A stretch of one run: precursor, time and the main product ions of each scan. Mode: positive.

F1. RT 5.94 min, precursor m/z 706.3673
       m/z  Abundance
   183.149         14
   230.113        100
   312.154         15
   337.224         29
   365.219         26
   366.218         12
   383.229         37
   399.202         12
   411.222         41
   594.323         24

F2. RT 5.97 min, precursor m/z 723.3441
       m/z  Abundance
   212.105         23
   229.155        100
   230.156         20
   244.126         17
   245.111         11
   261.104         10
   289.105         12
   343.194         15
   440.246         28
   723.336         15

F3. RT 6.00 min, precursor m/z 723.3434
       m/z  Abundance
   212.101         20
   229.156        100
   230.158         15
   289.105         17
   360.140         22
   440.249         36
   526.205          8
   534.225         23
   535.223          7
   647.293         11

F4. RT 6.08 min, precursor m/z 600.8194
       m/z  Abundance
   211.142         12
   217.133         14
   229.154         51
   230.160         16
   245.133         15
   247.118         11
   275.114         19
   286.174         19
   383.228        100
   411.222         16

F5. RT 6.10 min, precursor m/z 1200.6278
       m/z  Abundance
   229.157         17
   383.229        100
   384.233         21
   399.198         11
   400.210          7
   411.224         19
   574.287         27
   627.353         73
   628.352         32
   790.415         19

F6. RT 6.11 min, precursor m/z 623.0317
       m/z  Abundance
   393.970         23
   413.976         14
   415.972         13
   455.987         21
   475.994         20
   477.989         39
   540.006        100
   541.010         12
   558.017         36
   623.031         96

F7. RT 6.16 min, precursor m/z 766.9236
       m/z  Abundance
   227.102         40
   229.152         28
   344.184         95
   381.211         41
   409.208         90
   480.277         31
   508.273        100
   583.323         58
   584.330         30
   607.343         35

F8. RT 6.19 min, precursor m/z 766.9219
       m/z  Abundance
   169.134         37
   227.101         45
   229.155         40
   344.179        100
   381.210         29
   409.205         99
   508.274         71
   509.278         40
   583.324         54
   607.342         43

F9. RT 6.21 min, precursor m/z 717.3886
       m/z  Abundance
   169.133         16
   245.112        100
   310.136         15
   381.213         20
   409.207         29
   410.212          9
   508.274         27
   583.325         31
   584.323         15
   607.342         14

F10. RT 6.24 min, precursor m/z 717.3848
       m/z  Abundance
   245.112        100
   246.117         13
   342.179         12
   381.210         17
   409.207         36
   480.281         13
   508.274         37
   583.322         42
   584.322         11
   607.346         13

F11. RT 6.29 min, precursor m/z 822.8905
       m/z  Abundance
   212.106         18
   229.155        100
   230.155         20
   376.148         13
   440.251         46
   473.172         17
   491.180         45
   492.179         15
   562.213         19
   647.311         19

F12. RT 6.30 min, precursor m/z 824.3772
       m/z  Abundance
   212.102         22
   229.155        100
   230.158         19
   358.138         19
   440.249         56
   473.170         20
   491.179         49
   492.184         27
   534.223         25
   562.214         43

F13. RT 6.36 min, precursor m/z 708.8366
       m/z  Abundance
   183.148         11
   212.101         26
   229.155        100
   230.115         15
   241.081         37
   259.090         18
   330.124         31
   440.254         26
   441.253         12
   534.215         29

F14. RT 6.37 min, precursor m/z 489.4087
       m/z  Abundance
   116.068         10
   126.093          7
   136.077         13
   199.069          9
   210.115          7
   212.104          7
   444.350        100
   445.357         27
   446.349          8
   489.403         24

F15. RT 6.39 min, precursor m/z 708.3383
       m/z  Abundance
   212.106         14
   229.155        100
   230.158         25
   241.082         37
   244.130         18
   259.094         21
   302.137         18
   330.125         15
   440.248         41
   647.301         13

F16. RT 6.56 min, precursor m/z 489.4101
       m/z  Abundance
   130.050          9
   134.098          9
   197.130         15
   205.097         14
   250.123          8
   273.158          8
   426.333          9
   444.353        100
   445.353         24
   489.409         43

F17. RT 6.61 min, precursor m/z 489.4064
       m/z  Abundance
   120.078         10
   152.102         10
   229.159         10
   266.133          8
   355.224          8
   369.279          8
   444.353        100
   445.350         34
   446.346         14
   489.410         23

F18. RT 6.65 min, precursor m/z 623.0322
       m/z  Abundance
   331.954         13
   393.971         23
   413.978         16
   415.973         14
   455.988         23
   475.994         23
   477.990         37
   540.006         98
   558.016         33
   623.032        100

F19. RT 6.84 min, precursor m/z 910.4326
       m/z  Abundance
   116.074          4
   201.119          4
   245.112          4
   391.224          5
   405.212          6
   620.271          4
   650.328          6
   796.388          4
   797.346         12
   910.431        100

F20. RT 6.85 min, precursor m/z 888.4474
       m/z  Abundance
   155.081         23
   227.104          9
   229.154         83
   230.156         12
   252.136         13
   286.175         24
   359.157         37
   383.229        100
   384.230         26
   506.230          8

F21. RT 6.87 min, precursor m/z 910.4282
       m/z  Abundance
   167.053          7
   187.101         11
   192.022          6
   230.114          7
   244.129          7
   245.112          8
   345.192          7
   429.089         10
   797.341          8
   910.434        100

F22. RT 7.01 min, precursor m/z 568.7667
       m/z  Abundance
   141.100         15
   155.077         16
   186.123        100
   201.122         40
   230.116         19
   284.123         60
   285.125         12
   312.155         29
   369.219         12
   397.213         13

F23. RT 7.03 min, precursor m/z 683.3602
       m/z  Abundance
   213.088         13
   230.113        100
   231.117         10
   355.189         10

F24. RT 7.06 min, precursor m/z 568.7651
       m/z  Abundance
   141.102         17
   155.082         21
   169.098         14
   186.123        100
   201.121         31
   214.119         14
   284.123         46
   312.156         43
   369.213         18
   397.207         41

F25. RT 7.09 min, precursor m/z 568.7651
       m/z  Abundance
   155.079         13
   186.124        100
   201.123         44
   214.120         24
   266.147         12
   284.125         67
   312.154         29
   369.216         21
   397.206         35
   496.278         16

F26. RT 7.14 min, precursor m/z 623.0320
       m/z  Abundance
   393.971         21
   413.978         11
   415.973         14
   455.987         19
   475.993         22
   477.991         39
   540.007        100
   541.007         12
   558.017         31
   623.032         96

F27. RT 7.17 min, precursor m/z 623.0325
       m/z  Abundance
   393.970         24
   413.976         15
   415.972         16
   455.988         19
   475.992         21
   477.990         41
   540.007        100
   541.007         13
   558.016         32
   623.032         89

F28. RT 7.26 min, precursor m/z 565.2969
       m/z  Abundance
   186.123        100
   193.097         16
   201.125         44
   214.119         17
   230.113         31
   284.124         37
   312.150         16
   369.212         18
   397.209         29
   496.278         14

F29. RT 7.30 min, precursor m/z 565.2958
       m/z  Abundance
   155.082         25
   186.123        100
   201.121         36
   230.115         24
   266.150         31
   284.125         83
   312.157         45
   369.214         27
   397.206         47
   496.284         26

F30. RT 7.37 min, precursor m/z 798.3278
       m/z  Abundance
   245.120          7
   372.147          7
   459.183         72
   460.187         26
   509.093          6
   556.203          8
   574.211         11
   575.217          7
   780.323          8
   798.330        100

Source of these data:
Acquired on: maXis
Extract: methanol-water (4:1)
Time: day 6
Run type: medium control
Medium: BHI broth, anaerobic
Project: C.acnes and S.aureus BHI coculture
Tags: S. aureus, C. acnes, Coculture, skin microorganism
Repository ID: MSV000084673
